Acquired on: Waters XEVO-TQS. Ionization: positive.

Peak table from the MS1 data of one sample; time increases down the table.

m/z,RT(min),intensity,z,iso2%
800.815,5.91,9.5e6,-,-
686.371,5.93,1.2e7,-,-
402.035,5.93,1.1e7,-,-
751.018,5.93,9.5e6,-,-
179.382,5.94,1.2e7,-,-
800.623,5.94,1.1e7,-,-
832.434,5.94,1.1e7,-,-
359.146,5.94,1.0e7,-,-
162.225,5.96,1.1e7,-,-
358.569,5.98,1.6e7,-,-
801.135,5.98,1.2e7,-,-
516.106,5.98,1.2e7,-,-
800.751,5.98,1.1e7,-,-
460.352,5.98,1.0e7,-,-
356.457,5.98,9.8e6,-,-
799.855,6.00,1.5e7,-,-
357.033,6.00,1.3e7,-,-
800.239,6.00,1.2e7,-,-
145.067,6.00,1.2e7,-,-
800.559,6.00,1.2e7,-,-
831.794,6.00,1.1e7,-,-
610.265,6.00,1.1e7,-,-
542.478,6.00,1.0e7,-,-
798.959,6.01,1.9e7,-,-
609.561,6.01,1.1e7,-,-
832.306,6.01,1.0e7,-,-
798.703,6.03,1.9e7,-,-
799.791,6.03,1.5e7,-,-
800.047,6.03,1.4e7,-,-
800.367,6.03,1.3e7,-,-
800.943,6.03,1.1e7,-,-
800.431,6.05,1.2e7,-,-
621.978,6.05,1.1e7,-,-
487.941,6.05,1.1e7,-,-
139.689,6.07,1.3e7,-,-
750.826,6.07,1.2e7,-,-
161.713,6.07,1.1e7,-,-
710.246,6.07,1.1e7,-,-
516.426,6.07,1.1e7,-,-
666.080,6.07,1.1e7,-,-
